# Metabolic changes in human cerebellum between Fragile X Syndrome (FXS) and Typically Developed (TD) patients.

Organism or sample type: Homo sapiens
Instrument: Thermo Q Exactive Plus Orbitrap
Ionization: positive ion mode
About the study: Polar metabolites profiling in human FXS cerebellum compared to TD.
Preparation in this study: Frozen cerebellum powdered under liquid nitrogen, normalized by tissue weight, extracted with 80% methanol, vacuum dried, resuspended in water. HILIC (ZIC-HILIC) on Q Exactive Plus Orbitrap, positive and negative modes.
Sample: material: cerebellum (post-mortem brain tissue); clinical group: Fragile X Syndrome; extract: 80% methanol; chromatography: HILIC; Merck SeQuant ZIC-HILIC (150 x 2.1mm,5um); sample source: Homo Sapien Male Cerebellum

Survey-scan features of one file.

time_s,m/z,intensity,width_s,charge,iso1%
305,273.084,4.9e5,10,1,11
305,178.072,2.9e5,14,-,-
306,182.104,1.0e7,16,1,8
306,175.002,2.4e6,19,1,5
306,295.066,1.9e6,14,1,12
306,137.040,1.2e6,14,-,-
306,137.051,1.1e6,16,-,-
306,137.062,2.6e5,12,-,-
306,110.035,2.6e5,14,-,-
308,137.050,1.1e6,14,-,-
309,83.061,3.7e5,7,-,-
310,86.097,6.4e5,6,-,-
310,92.037,4.4e5,29,-,-
310,114.111,3.4e5,106,-,-
312,74.097,5.3e6,7,1,5
312,241.070,4.1e5,13,2,22
313,88.076,4.9e6,10,-,-
313,115.123,1.1e6,13,-,-
313,90.092,4.5e5,26,-,-
313,129.102,4.0e5,169,-,-
315,74.097,5.6e6,67,1,5
315,171.113,1.4e6,6,-,-
315,268.140,4.0e5,10,1,13
316,130.159,1.1e6,12,-,-
316,104.107,3.2e5,10,-,-
318,122.081,3.5e6,17,-,-
318,111.092,6.4e5,20,-,-
318,262.165,5.4e5,19,1,15
319,132.102,1.5e7,13,1,6
319,86.097,3.8e6,9,1,6
319,133.105,1.0e6,6,1,3
321,144.102,6.0e5,12,1,8
321,333.169,2.8e5,15,1,15
325,171.113,1.4e6,10,-,-
328,156.991,9.3e5,31,-,-
328,118.086,7.3e5,7,-,-
328,90.092,4.3e5,9,-,-
328,83.061,2.9e5,16,-,-
331,96.081,3.3e5,9,-,-
332,144.982,1.2e6,6,-,-
332,156.991,9.3e5,10,1,5
332,146.980,5.2e5,6,-,-
334,137.046,1.0e7,6,-,-
334,122.081,3.3e6,6,-,-
334,111.092,6.2e5,7,-,-
334,186.112,5.2e5,16,1,9
334,90.092,4.1e5,6,-,-
334,95.061,3.6e5,6,-,-
335,204.123,1.0e7,16,1,10
335,219.097,4.6e6,17,1,8
335,130.050,5.2e5,17,1,7
335,264.155,4.6e5,16,1,14
335,139.123,4.2e5,15,-,-
335,92.037,3.7e5,10,-,-
337,241.079,3.3e5,15,1,15
337,184.060,2.7e5,17,1,11
338,118.086,1.8e7,6,-,-
338,136.022,2.5e5,67,1,12
340,137.046,1.3e7,10,1,6
340,88.076,5.1e6,28,-,-
340,269.088,3.8e6,17,1,11
340,150.058,9.4e5,4,-,-
340,314.146,6.6e5,17,1,14
340,92.037,4.8e5,7,-,-
341,74.097,5.7e6,28,-,-
341,113.108,4.3e6,9,-,-
341,291.070,1.5e6,17,1,11
341,307.044,1.4e6,17,1,11
341,111.092,6.2e5,28,-,-
341,96.081,3.3e5,15,-,-
341,390.162,2.9e5,16,1,17
342,133.032,6.4e5,6,-,-
345,119.090,2.0e6,7,1,3
345,175.071,4.7e5,13,1,7
347,118.086,3.6e7,12,1,0
347,247.092,4.6e5,15,1,10
347,95.061,4.1e5,32,-,-
348,74.097,5.5e6,12,1,5
348,104.071,5.5e5,35,-,-
350,150.058,8.2e6,10,1,0
350,133.032,2.3e6,12,1,5
350,119.090,1.8e6,16,1,8
350,156.991,1.1e6,12,-,-
350,86.097,5.9e5,7,-,-
350,104.053,5.5e5,12,1,6
350,151.062,4.7e5,12,-,-
350,90.092,4.6e5,6,-,-
350,92.037,4.2e5,19,-,-
350,83.061,3.3e5,29,-,-
351,88.076,5.0e6,18,-,-
351,205.097,2.7e6,15,1,12
351,188.071,2.1e6,13,1,12
351,72.081,6.8e5,26,-,-
353,115.123,1.0e6,13,-,-
354,248.149,5.7e5,15,1,11
354,149.023,2.9e5,371,-,-
356,171.113,1.5e6,17,-,-
356,130.159,1.5e6,22,-,-
356,90.092,4.7e5,12,-,-
357,189.087,5.8e5,13,1,10
